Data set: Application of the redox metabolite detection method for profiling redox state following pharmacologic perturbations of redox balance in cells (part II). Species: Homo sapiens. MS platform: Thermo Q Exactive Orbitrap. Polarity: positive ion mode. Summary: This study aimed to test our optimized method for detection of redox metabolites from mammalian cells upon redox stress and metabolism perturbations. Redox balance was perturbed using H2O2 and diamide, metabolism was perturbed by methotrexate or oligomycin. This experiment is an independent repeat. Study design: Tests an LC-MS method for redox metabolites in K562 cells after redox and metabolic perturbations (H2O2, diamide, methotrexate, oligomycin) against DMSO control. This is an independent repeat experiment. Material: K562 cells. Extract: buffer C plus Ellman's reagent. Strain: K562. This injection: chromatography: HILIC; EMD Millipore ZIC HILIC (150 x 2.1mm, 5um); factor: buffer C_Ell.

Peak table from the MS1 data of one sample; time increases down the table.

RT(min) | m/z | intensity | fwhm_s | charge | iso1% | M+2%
14.68 | 330.008 | 8.3e4 | 278 | - | - | -
14.68 | 147.076 | 7.0e4 | 66 | - | - | -
14.68 | 158.913 | 4.9e4 | 99 | - | - | -
14.72 | 194.117 | 1.2e5 | 276 | - | - | -
14.72 | 90.091 | 5.6e4 | 72 | - | - | -
14.72 | 132.077 | 4.8e4 | 74 | - | - | -
14.76 | 384.966 | 6.3e4 | 63 | - | - | -
14.76 | 177.957 | 5.8e4 | 169 | - | - | -
14.79 | 828.254 | 7.0e4 | 26 | - | - | -
14.90 | 142.948 | 4.5e5 | 234 | - | - | -
14.90 | 175.112 | 1.2e5 | 15 | - | - | -
14.90 | 828.087 | 9.3e4 | 11 | - | - | -
14.90 | 779.517 | 5.3e4 | 9 | - | - | -
14.90 | 212.084 | 5.2e4 | 18 | - | - | -
14.97 | 175.128 | 8.3e4 | 15 | - | - | -
15.01 | 146.171 | 5.7e4 | 11 | - | - | -
15.05 | 714.725 | 1.2e5 | 9 | - | - | -
15.05 | 621.693 | 7.0e4 | 20 | - | - | -
15.12 | 203.006 | 7.2e4 | 166 | - | - | -
15.12 | 220.925 | 7.2e4 | 175 | - | - | -
15.12 | 175.127 | 5.3e4 | 11 | - | - | -
15.16 | 262.906 | 1.2e5 | 140 | - | - | -
15.16 | 828.086 | 6.1e4 | 9 | - | - | -
15.19 | 944.700 | 9.0e4 | 11 | - | - | -
15.23 | 146.171 | 5.4e4 | 9 | - | - | -
15.23 | 166.086 | 5.1e4 | 155 | - | - | -
15.27 | 714.810 | 1.3e5 | 13 | - | - | -
15.27 | 714.642 | 9.7e4 | 20 | - | - | -
15.27 | 177.039 | 7.7e4 | 258 | - | - | -
15.27 | 122.096 | 6.0e4 | 223 | - | - | -
15.27 | 219.982 | 5.0e4 | 15 | - | - | -
15.34 | 217.950 | 9.8e4 | 191 | - | - | -
15.34 | 218.984 | 9.6e4 | 188 | - | - | -
15.34 | 169.133 | 7.0e4 | 219 | - | - | -
15.34 | 146.159 | 6.3e4 | 24 | - | - | -
15.34 | 250.188 | 6.2e4 | 118 | - | - | -
15.34 | 827.921 | 6.0e4 | 11 | - | - | -
15.38 | 714.476 | 1.0e5 | 7 | - | - | -
15.38 | 146.980 | 9.6e4 | 208 | - | - | -
15.38 | 284.888 | 5.6e4 | 118 | - | - | -
15.41 | 123.040 | 1.3e5 | 269 | - | - | -
15.45 | 152.047 | 7.7e5 | 517 | 1 | 6 | 32
15.45 | 284.196 | 3.3e5 | 254 | - | - | -
15.45 | 621.443 | 1.5e5 | 13 | - | - | -
15.45 | 621.192 | 1.4e5 | 9 | - | - | -
15.45 | 244.190 | 7.8e4 | 256 | - | - | -
15.45 | 150.112 | 7.6e4 | 265 | - | - | -
15.45 | 220.133 | 6.6e4 | 258 | - | - | -
15.45 | 212.086 | 6.2e4 | 24 | - | - | -
15.45 | 154.086 | 5.8e4 | 241 | - | - | -
15.45 | 383.217 | 5.2e4 | 156 | - | - | -
15.49 | 222.920 | 4.7e4 | 162 | - | - | -
15.52 | 714.558 | 7.4e4 | 22 | - | - | -
15.60 | 198.905 | 1.0e5 | 230 | - | - | -
15.60 | 212.105 | 5.1e4 | 11 | - | - | -
15.60 | 456.937 | 4.7e4 | 20 | - | - | -
15.63 | 430.000 | 2.0e5 | 20 | - | - | -
15.63 | 151.096 | 8.8e4 | 265 | - | - | -
15.63 | 239.932 | 6.4e4 | 182 | - | - | -
15.63 | 828.087 | 6.1e4 | 13 | - | - | -
15.63 | 709.647 | 5.9e4 | 18 | - | - | -
15.74 | 238.897 | 7.2e4 | 239 | - | - | -
15.74 | 428.274 | 7.0e4 | 107 | - | - | -
15.78 | 367.004 | 4.9e4 | 39 | - | - | -
15.89 | 710.363 | 7.3e4 | 28 | - | - | -
15.92 | 621.568 | 8.8e4 | 35 | - | - | -
15.92 | 128.070 | 6.2e4 | 263 | - | - | -
15.92 | 212.105 | 5.3e4 | 15 | - | - | -
15.92 | 827.919 | 5.1e4 | 9 | - | - | -
15.92 | 268.103 | 4.9e4 | 112 | - | - | -
15.96 | 205.086 | 8.9e4 | 273 | - | - | -
15.96 | 139.112 | 5.2e4 | 254 | - | - | -
15.96 | 153.091 | 4.7e4 | 116 | - | - | -
16.00 | 176.923 | 4.7e4 | 186 | - | - | -
16.11 | 129.138 | 1.1e6 | 42 | - | - | -
16.11 | 621.442 | 1.2e5 | 13 | - | - | -
16.11 | 367.181 | 7.8e4 | 79 | - | - | -
16.11 | 285.199 | 6.0e4 | 131 | - | - | -
16.11 | 146.159 | 5.8e4 | 61 | - | - | -
16.11 | 714.556 | 5.6e4 | 9 | - | - | -
16.11 | 86.060 | 5.3e4 | 114 | - | - | -
16.11 | 146.171 | 5.3e4 | 35 | - | - | -
16.22 | 621.192 | 9.3e4 | 26 | - | - | -
16.25 | 125.090 | 4.9e4 | 190 | - | - | -
16.29 | 126.055 | 1.4e5 | 291 | - | - | -
16.29 | 710.363 | 7.4e4 | 18 | - | - | -
16.33 | 212.084 | 5.7e4 | 88 | - | - | -
16.40 | 191.164 | 1.4e5 | 278 | - | - | -
16.40 | 297.959 | 6.1e4 | 169 | - | - | -
16.40 | 212.106 | 4.9e4 | 9 | - | - | -
16.43 | 171.100 | 4.8e4 | 120 | - | - | -
16.47 | 828.087 | 5.1e4 | 13 | - | - | -
16.51 | 168.147 | 6.2e4 | 171 | - | - | -
16.58 | 158.096 | 7.8e4 | 263 | - | - | -
16.65 | 710.076 | 1.3e5 | 55 | - | - | -
16.65 | 621.568 | 7.2e4 | 26 | - | - | -
16.69 | 129.138 | 9.5e5 | 20 | - | - | -
16.69 | 223.063 | 5.3e4 | 261 | - | - | -
16.69 | 376.891 | 5.0e4 | 164 | - | - | -
16.69 | 212.105 | 4.7e4 | 11 | - | - | -
16.73 | 139.018 | 6.0e4 | 212 | - | - | -
16.73 | 621.191 | 5.8e4 | 13 | - | - | -
16.87 | 129.138 | 9.2e5 | 9 | - | - | -
16.98 | 158.165 | 9.3e5 | 125 | - | - | -
17.02 | 146.159 | 5.5e4 | 31 | - | - | -
17.06 | 710.361 | 7.6e4 | 20 | - | - | -
17.13 | 709.790 | 9.2e4 | 44 | - | - | -
17.13 | 146.171 | 5.7e4 | 31 | - | - | -
17.16 | 159.168 | 8.0e4 | 112 | - | - | -
17.16 | 233.967 | 4.7e4 | 140 | - | - | -
17.20 | 125.071 | 8.5e4 | 269 | - | - | -
17.20 | 169.122 | 5.5e4 | 252 | - | - | -
17.24 | 621.442 | 7.7e4 | 33 | - | - | -
17.35 | 273.959 | 6.2e4 | 145 | - | - | -
17.38 | 458.688 | 1.2e5 | 74 | 2 | 47 | -
17.38 | 146.159 | 8.0e4 | 13 | - | - | -
17.38 | 197.017 | 7.5e4 | 171 | - | - | -
17.38 | 212.084 | 7.3e4 | 39 | - | - | -
17.38 | 193.133 | 4.9e4 | 37 | - | - | -
17.46 | 128.953 | 6.7e5 | 177 | - | - | -
17.46 | 241.154 | 1.1e5 | 271 | - | - | -
17.46 | 287.221 | 5.1e4 | 228 | - | - | -
17.49 | 274.943 | 5.4e4 | 169 | - | - | -
17.49 | 621.567 | 5.2e4 | 22 | - | - | -
17.53 | 374.902 | 6.4e4 | 158 | - | - | -
17.53 | 146.158 | 5.3e4 | 9 | - | - | -
17.53 | 710.362 | 5.2e4 | 22 | - | - | -
17.57 | 166.107 | 5.9e4 | 254 | - | - | -
17.57 | 96.957 | 5.9e4 | 239 | - | - | -
17.64 | 146.159 | 6.1e4 | 18 | - | - | -
17.64 | 172.097 | 5.3e4 | 219 | - | - | -
17.71 | 219.982 | 6.2e4 | 136 | - | - | -
17.75 | 199.169 | 1.6e5 | 282 | - | - | -
17.75 | 212.105 | 6.6e4 | 31 | - | - | -
17.79 | 296.925 | 1.3e5 | 153 | - | - | -
17.79 | 144.065 | 1.3e5 | 282 | - | - | -
17.82 | 285.199 | 5.1e4 | 101 | - | - | -
17.86 | 212.085 | 5.9e4 | 101 | - | - | -
17.89 | 198.001 | 9.0e4 | 199 | - | - | -
17.89 | 120.023 | 5.2e4 | 171 | - | - | -
17.89 | 196.967 | 4.7e4 | 77 | - | - | -
17.93 | 146.159 | 5.0e4 | 20 | - | - | -
18.04 | 128.953 | 1.0e6 | 35 | - | - | -
18.04 | 119.085 | 1.3e5 | 20 | - | - | -
18.04 | 193.143 | 4.7e4 | 241 | - | - | -
18.11 | 141.091 | 5.4e4 | 180 | - | - | -
18.15 | 136.950 | 9.5e4 | 212 | - | - | -
18.15 | 621.567 | 5.5e4 | 11 | - | - | -
18.15 | 152.128 | 5.4e4 | 256 | - | - | -
18.19 | 260.879 | 5.6e4 | 232 | - | - | -
18.26 | 143.039 | 2.1e5 | 208 | - | - | -
18.26 | 621.317 | 5.9e4 | 28 | - | - | -
18.30 | 212.086 | 4.7e4 | 48 | - | - | -
18.33 | 710.219 | 7.8e4 | 18 | - | - | -
18.33 | 86.060 | 4.7e4 | 79 | - | - | -
18.37 | 362.897 | 5.8e4 | 88 | - | - | -
18.37 | 90.091 | 5.6e4 | 24 | - | - | -
18.37 | 102.013 | 5.2e4 | 155 | - | - | -
18.41 | 146.171 | 4.8e4 | 9 | - | - | -
18.44 | 181.939 | 7.8e4 | 24 | - | - | -
18.48 | 162.929 | 1.6e5 | 241 | - | - | -
18.48 | 218.948 | 1.4e5 | 103 | - | - | -
18.52 | 164.930 | 3.2e5 | 247 | - | - | -
18.52 | 202.921 | 2.4e5 | 169 | - | - | -
18.52 | 140.971 | 2.2e5 | 79 | - | - | -
18.52 | 186.944 | 1.1e5 | 85 | - | - | -
18.52 | 151.112 | 7.2e4 | 260 | - | - | -
18.52 | 167.106 | 4.9e4 | 256 | - | - | -
18.55 | 186.912 | 2.8e5 | 35 | - | - | -
18.55 | 226.904 | 2.4e5 | 13 | - | - | -
18.55 | 180.964 | 2.0e5 | 17 | - | - | -
18.55 | 268.893 | 1.7e5 | 33 | - | - | -
18.55 | 374.856 | 1.5e5 | 11 | - | - | -
18.55 | 130.142 | 1.0e5 | 103 | - | - | -
18.55 | 144.927 | 1.0e5 | 171 | - | - | -
18.55 | 292.907 | 7.2e4 | 13 | - | - | -
18.55 | 226.936 | 7.1e4 | 42 | - | - | -
18.55 | 206.943 | 6.3e4 | 26 | - | - | -
18.59 | 266.896 | 1.9e5 | 11 | - | - | -
18.59 | 308.885 | 1.6e5 | 13 | - | - | -
18.59 | 332.868 | 1.4e5 | 11 | - | - | -
18.59 | 286.927 | 1.2e5 | 13 | - | - | -
18.59 | 546.793 | 1.2e5 | 9 | - | - | -
18.59 | 414.849 | 1.1e5 | 11 | - | - | -
18.59 | 312.907 | 6.7e4 | 9 | - | - | -
18.59 | 652.756 | 6.5e4 | 9 | - | - | -
18.59 | 480.821 | 6.4e4 | 9 | - | - | -
18.59 | 242.913 | 5.8e4 | 20 | - | - | -
18.59 | 398.839 | 5.7e4 | 11 | - | - | -
18.59 | 358.879 | 4.9e4 | 13 | - | - | -
18.59 | 398.872 | 4.9e4 | 31 | - | - | -
18.59 | 162.953 | 4.7e4 | 13 | - | - | -
18.62 | 418.871 | 6.6e4 | 13 | - | - | -
18.62 | 143.106 | 6.0e4 | 256 | - | - | -
18.62 | 253.179 | 4.7e4 | 13 | - | - | -
18.66 | 146.171 | 6.7e4 | 15 | - | - | -
18.66 | 146.159 | 6.5e4 | 44 | - | - | -
18.70 | 130.957 | 1.6e5 | 7 | - | - | -
18.73 | 941.718 | 7.4e4 | 9 | - | - | -
18.73 | 265.179 | 5.6e4 | 42 | - | - | -
18.73 | 463.146 | 5.1e4 | 59 | - | - | -
18.77 | 149.060 | 6.8e4 | 26 | - | - | -
18.80 | 128.913 | 1.8e5 | 13 | - | - | -
18.80 | 296.050 | 1.5e5 | 34 | - | - | -
18.80 | 256.058 | 1.4e5 | 15 | - | - | -
18.80 | 582.271 | 1.4e5 | 21 | - | - | -
18.80 | 261.120 | 1.1e5 | 17 | - | - | -
18.80 | 571.347 | 8.5e4 | 9 | - | - | -
18.80 | 538.163 | 8.1e4 | 17 | - | - | -
18.80 | 444.850 | 6.9e4 | 17 | - | - | -
18.84 | 316.187 | 5.8e5 | 41 | - | - | -
18.84 | 128.937 | 2.4e5 | 11 | - | - | -
18.84 | 834.283 | 1.9e5 | 9 | - | - | -
18.84 | 119.085 | 1.7e5 | 117 | - | - | -
18.88 | 729.792 | 6.3e5 | 23 | - | - | -
18.88 | 864.782 | 4.5e5 | 19 | - | - | -
18.88 | 234.928 | 4.1e5 | 13 | - | - | -
18.88 | 128.992 | 4.0e5 | 11 | - | - | -
18.88 | 426.867 | 2.8e5 | 19 | - | - | -
18.88 | 444.873 | 2.5e5 | 21 | - | - | -
18.88 | 371.881 | 2.3e5 | 15 | - | - | -
18.88 | 102.974 | 1.8e5 | 19 | - | - | -
18.88 | 761.292 | 1.6e5 | 15 | 2 | 71 | -
18.88 | 307.895 | 1.3e5 | 9 | - | - | -
18.91 | 601.846 | 1.0e6 | 19 | - | - | -
18.91 | 561.827 | 8.8e5 | 19 | - | - | -
18.91 | 696.818 | 8.4e5 | 19 | - | - | -
18.91 | 634.818 | 8.2e5 | 21 | - | - | -
18.91 | 413.859 | 7.1e5 | 19 | - | - | -
18.91 | 487.841 | 7.0e5 | 21 | - | - | -
18.91 | 643.837 | 6.6e5 | 19 | - | - | -
18.91 | 886.764 | 5.5e5 | 15 | - | - | -
18.91 | 950.737 | 5.5e5 | 19 | - | - | -
18.91 | 954.682 | 4.7e5 | 19 | - | - | -
18.91 | 625.786 | 4.6e5 | 19 | - | - | -
18.91 | 848.718 | 4.0e5 | 17 | - | - | -
18.91 | 815.747 | 3.9e5 | 19 | - | - | -
18.91 | 811.801 | 3.8e5 | 21 | - | - | -
18.91 | 509.849 | 3.8e5 | 19 | 1 | 45 | -
18.91 | 711.754 | 3.5e5 | 21 | - | - | -
18.91 | 340.860 | 3.0e5 | 21 | - | - | -
18.91 | 699.794 | 2.5e5 | 21 | - | - | -
18.91 | 157.083 | 2.5e5 | 23 | - | - | -
18.91 | 758.818 | 2.2e5 | 11 | - | - | -
18.91 | 128.940 | 2.1e5 | 21 | - | - | -
18.91 | 919.736 | 1.9e5 | 13 | - | - | -
18.91 | 526.830 | 1.9e5 | 23 | - | - | -
18.91 | 572.820 | 1.9e5 | 11 | - | - | -
18.91 | 436.356 | 1.8e5 | 23 | - | - | -
18.91 | 633.849 | 1.7e5 | 19 | - | - | -
18.91 | 572.850 | 1.4e5 | 15 | - | - | -
18.91 | 235.080 | 1.3e5 | 17 | - | - | -
18.91 | 102.055 | 1.2e5 | 19 | - | - | -
18.91 | 317.191 | 1.1e5 | 24 | - | - | -
18.91 | 73.195 | 1.0e5 | 21 | - | - | -
18.91 | 213.146 | 1.0e5 | 9 | - | - | -
18.91 | 317.915 | 9.2e4 | 21 | - | - | -
18.95 | 497.855 | 1.0e6 | 19 | - | - | -
18.95 | 539.846 | 1.0e6 | 19 | - | - | -
18.95 | 212.935 | 9.8e5 | 21 | - | - | -
18.95 | 906.774 | 9.6e5 | 23 | 1 | 14 | -
18.95 | 844.773 | 9.4e5 | 19 | - | - | -
18.95 | 519.838 | 9.0e5 | 21 | - | - | -
18.95 | 550.837 | 8.9e5 | 19 | - | - | -
18.95 | 749.800 | 8.1e5 | 17 | - | - | -
18.95 | 667.791 | 7.7e5 | 17 | - | - | -
18.95 | 360.877 | 7.1e5 | 15 | - | - | -
18.95 | 727.819 | 7.1e5 | 15 | - | - | -
18.95 | 398.884 | 6.8e5 | 23 | - | - | -
18.95 | 685.827 | 6.7e5 | 17 | - | - | -
18.95 | 583.809 | 6.7e5 | 19 | - | - | -
18.95 | 687.800 | 6.6e5 | 19 | - | - | -
18.95 | 813.774 | 6.1e5 | 19 | - | - | -
18.95 | 791.791 | 6.1e5 | 21 | 1 | 24 | -
18.95 | 802.783 | 5.9e5 | 19 | - | - | -
18.95 | 866.757 | 5.9e5 | 19 | - | - | -
18.95 | 559.854 | 5.8e5 | 19 | - | - | -
18.95 | 645.809 | 5.3e5 | 21 | - | - | -
18.95 | 274.894 | 5.0e5 | 26 | - | - | -
18.95 | 855.764 | 4.7e5 | 17 | - | - | -
18.95 | 709.784 | 4.5e5 | 19 | - | - | -
18.95 | 932.701 | 4.1e5 | 19 | - | - | -
18.95 | 824.764 | 4.1e5 | 13 | - | - | -
18.95 | 274.935 | 3.8e5 | 28 | - | - | -
18.95 | 762.763 | 3.7e5 | 15 | - | - | -
18.95 | 870.701 | 3.7e5 | 23 | - | - | -
18.95 | 939.746 | 3.0e5 | 15 | - | - | -
18.95 | 447.347 | 2.5e5 | 21 | - | - | -
18.95 | 888.737 | 2.3e5 | 17 | - | - | -
18.95 | 990.754 | 2.3e5 | 21 | - | - | -
18.95 | 822.740 | 2.2e5 | 17 | - | - | -
18.95 | 823.292 | 1.9e5 | 9 | 2 | 143 | -
18.95 | 298.921 | 1.6e5 | 19 | - | - | -
18.95 | 70.754 | 1.6e5 | 15 | - | - | -
18.95 | 84.963 | 1.6e5 | 23 | - | - | -
18.95 | 73.196 | 1.4e5 | 21 | - | - | -
18.95 | 70.753 | 1.2e5 | 21 | - | - | -
18.95 | 752.274 | 1.1e5 | 9 | - | - | -
18.95 | 75.199 | 9.5e4 | 17 | - | - | -
18.95 | 80.085 | 8.3e4 | 15 | - | - | -
18.95 | 80.084 | 7.8e4 | 13 | - | - | -
18.95 | 77.641 | 7.6e4 | 15 | - | - | -
18.98 | 707.809 | 1.1e6 | 13 | - | - | -
18.98 | 393.863 | 1.1e6 | 21 | - | - | -
18.98 | 716.828 | 1.1e6 | 23 | 1 | 15 | -
18.98 | 466.855 | 1.0e6 | 19 | - | - | -
18.98 | 665.819 | 1.0e6 | 21 | - | - | -
18.98 | 466.841 | 9.6e5 | 19 | - | - | -
18.98 | 928.756 | 8.9e5 | 21 | - | - | -
18.98 | 718.801 | 8.9e5 | 17 | - | - | -
18.98 | 623.827 | 8.6e5 | 19 | - | - | -
18.98 | 612.836 | 8.3e5 | 19 | - | - | -
18.98 | 603.819 | 7.7e5 | 19 | - | - | -
18.98 | 740.783 | 7.3e5 | 13 | - | - | -
18.98 | 488.839 | 7.2e5 | 17 | - | - | -
18.98 | 800.810 | 6.8e5 | 19 | - | - | -
18.98 | 528.855 | 6.7e5 | 19 | - | - | -
18.98 | 656.801 | 6.6e5 | 19 | - | - | -
18.98 | 477.845 | 6.3e5 | 21 | - | - | -
18.98 | 448.849 | 6.0e5 | 21 | - | - | -
18.98 | 771.782 | 6.0e5 | 19 | - | - | -
18.98 | 833.784 | 5.9e5 | 19 | - | - | -
18.98 | 413.872 | 5.8e5 | 21 | - | - | -
18.98 | 780.801 | 5.8e5 | 23 | - | - | -
18.98 | 234.929 | 5.8e5 | 13 | - | - | -
18.98 | 751.772 | 5.6e5 | 19 | - | - | -
18.98 | 455.863 | 5.5e5 | 21 | - | - | -
18.98 | 884.792 | 5.2e5 | 21 | - | - | -
18.98 | 875.774 | 4.6e5 | 21 | - | - | -
18.98 | 769.810 | 4.5e5 | 26 | - | - | -
18.98 | 910.720 | 4.5e5 | 15 | - | - | -
18.98 | 625.800 | 4.3e5 | 17 | - | - | -
18.98 | 897.755 | 4.2e5 | 21 | - | - | -
18.98 | 793.764 | 4.2e5 | 17 | - | - | -
18.98 | 917.765 | 4.1e5 | 17 | - | - | -
18.98 | 694.845 | 4.0e5 | 17 | - | - | -
18.98 | 968.774 | 3.7e5 | 17 | - | - | -
18.98 | 853.791 | 3.5e5 | 15 | - | - | -
18.98 | 674.836 | 3.0e5 | 23 | - | - | -
18.98 | 128.961 | 2.9e5 | 30 | - | - | -
18.98 | 835.755 | 2.6e5 | 21 | - | - | -
18.98 | 234.901 | 2.6e5 | 9 | - | - | -
18.98 | 837.726 | 2.6e5 | 23 | - | - | -
18.98 | 624.329 | 2.3e5 | 13 | - | - | -
18.98 | 700.764 | 2.2e5 | 21 | - | - | -
18.98 | 666.320 | 2.1e5 | 9 | - | - | -
18.98 | 540.348 | 2.1e5 | 17 | - | - | -
18.98 | 784.740 | 1.9e5 | 21 | - | - | -
18.98 | 773.754 | 1.8e5 | 19 | - | - | -
18.98 | 739.312 | 1.7e5 | 15 | - | - | -
18.98 | 307.895 | 1.4e5 | 6 | - | - | -
18.98 | 868.728 | 1.4e5 | 15 | - | - | -
18.98 | 700.795 | 1.3e5 | 17 | - | - | -
18.98 | 350.986 | 1.3e5 | 9 | - | - | -
18.98 | 77.642 | 1.1e5 | 11 | - | - | -
18.98 | 75.200 | 1.1e5 | 21 | - | - | -
18.98 | 72.758 | 9.1e4 | 17 | - | - | -
19.02 | 605.791 | 8.6e5 | 19 | - | - | -
19.02 | 128.960 | 6.7e5 | 23 | - | - | -
19.02 | 594.801 | 5.9e5 | 21 | - | - | -
19.02 | 234.908 | 5.5e5 | 23 | - | - | -
19.02 | 128.915 | 4.6e5 | 19 | - | - | -
19.02 | 358.917 | 4.1e5 | 26 | - | - | -
19.02 | 610.864 | 3.4e5 | 21 | - | - | -
19.02 | 590.855 | 3.0e5 | 21 | - | - | -
19.02 | 948.764 | 3.0e5 | 9 | - | - | -
19.02 | 464.856 | 2.9e5 | 21 | - | - | -
19.02 | 593.805 | 2.8e5 | 19 | - | - | -
19.02 | 572.804 | 2.6e5 | 17 | - | - | -
19.02 | 128.963 | 2.3e5 | 21 | - | - | -
19.02 | 465.885 | 2.1e5 | 19 | - | - | -
19.02 | 638.795 | 1.9e5 | 17 | - | - | -
19.02 | 655.329 | 1.8e5 | 13 | - | - | -
19.02 | 697.320 | 1.7e5 | 17 | - | - | -
19.02 | 234.822 | 1.5e5 | 19 | - | - | -
19.02 | 500.330 | 1.4e5 | 13 | - | - | -
19.02 | 542.821 | 1.3e5 | 15 | - | - | -
19.02 | 374.856 | 1.3e5 | 15 | - | - | -
19.02 | 72.757 | 9.2e4 | 17 | - | - | -
19.02 | 857.736 | 9.1e4 | 9 | - | - | -
19.02 | 235.169 | 9.0e4 | 9 | - | - | -
19.05 | 678.770 | 3.8e5 | 15 | - | - | -
19.05 | 166.975 | 2.6e5 | 39 | - | - | -
19.05 | 635.320 | 2.1e5 | 19 | - | - | -
19.05 | 959.754 | 2.0e5 | 11 | - | - | -
19.05 | 908.745 | 2.0e5 | 21 | - | - | -
19.05 | 128.970 | 1.9e5 | 9 | - | - | -
19.05 | 128.965 | 1.8e5 | 15 | - | - | -
19.05 | 297.921 | 1.8e5 | 26 | - | - | -
19.05 | 778.826 | 1.5e5 | 11 | - | - | -
19.05 | 750.302 | 1.4e5 | 11 | - | - | -
19.05 | 488.868 | 1.3e5 | 21 | - | - | -
19.05 | 253.931 | 1.3e5 | 9 | - | - | -
19.05 | 128.794 | 1.1e5 | 11 | - | - | -
19.05 | 235.012 | 8.2e4 | 11 | - | - | -
19.09 | 212.032 | 8.0e5 | 36 | - | - | -
19.09 | 129.154 | 1.2e5 | 26 | - | - | -
19.09 | 758.818 | 1.1e5 | 11 | - | - | -
19.09 | 425.287 | 1.1e5 | 19 | - | - | -
19.09 | 140.068 | 9.6e4 | 19 | - | - | -
